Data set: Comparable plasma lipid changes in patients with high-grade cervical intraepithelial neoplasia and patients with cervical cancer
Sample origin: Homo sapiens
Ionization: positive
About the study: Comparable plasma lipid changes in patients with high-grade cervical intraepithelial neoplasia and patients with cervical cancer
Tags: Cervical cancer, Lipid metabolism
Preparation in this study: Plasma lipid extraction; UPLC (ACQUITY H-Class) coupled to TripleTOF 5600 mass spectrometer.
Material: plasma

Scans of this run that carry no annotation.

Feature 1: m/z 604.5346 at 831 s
moz: [59.0601, 263.0166, 265.2394, 391.2360, 440.7715, 519.1519, 527.2117, 530.2559, 542.9151, 544.2064, 544.8427, 552.7334, 560.9451, 562.0064, 563.3906, 587.9393, 604.5333]
int: [29, 29, 29, 29, 29, 29, 29, 29, 29, 29, 29, 29, 29, 29, 29, 29, 999]

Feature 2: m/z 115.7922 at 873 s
moz: [74.0983]
int: [999]

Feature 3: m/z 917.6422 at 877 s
moz: [917.5776, 917.5990, 917.6119, 917.6247, 917.6418, 917.6504, 917.6589, 917.6718, 917.6804, 917.6932, 917.7146, 917.7317, 917.7488, 917.7788, 917.8216, 918.1298]
int: [193, 228, 339, 999, 896, 700, 758, 812, 725, 377, 315, 217, 138, 103, 84, 111]

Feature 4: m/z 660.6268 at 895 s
moz: [358.8839, 660.6260]
int: [61, 999]

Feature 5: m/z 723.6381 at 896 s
moz: [723.4774, 723.4963, 723.5192, 723.5762, 723.5914, 723.6142, 723.6218, 723.6332, 723.6446, 723.6636, 723.6788, 723.6902, 723.7130, 723.7206, 723.7472]
int: [237, 137, 137, 137, 314, 464, 999, 959, 825, 424, 281, 207, 184, 137, 114]

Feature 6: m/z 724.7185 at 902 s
moz: [453.3957, 724.7167, 724.7244]
int: [149, 999, 648]

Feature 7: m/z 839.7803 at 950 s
moz: [839.5531, 839.5981, 839.6309, 839.6677, 839.6923, 839.7004, 839.7373, 839.7496, 839.7660, 839.7864, 839.8151, 839.8274, 839.9338]
int: [101, 65, 101, 298, 266, 298, 474, 999, 843, 924, 389, 214, 78]

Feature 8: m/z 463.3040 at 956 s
moz: [179.0204, 430.0807, 446.1144, 446.1204, 446.1353, 463.2988]
int: [160, 263, 633, 474, 314, 999]

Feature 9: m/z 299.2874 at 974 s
moz: [59.0666, 181.0242, 241.0424, 267.2658, 299.2896]
int: [178, 134, 321, 134, 999]

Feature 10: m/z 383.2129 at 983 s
moz: [301.1336, 301.1409, 301.1458, 301.2047, 325.0597]
int: [517, 999, 483, 206, 138]

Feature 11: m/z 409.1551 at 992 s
moz: [268.9922, 326.9550, 392.2908, 409.1523, 409.1581]
int: [109, 109, 109, 777, 999]

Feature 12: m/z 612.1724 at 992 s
moz: [107.9590, 357.0644, 612.1693, 612.1797]
int: [51, 102, 841, 999]
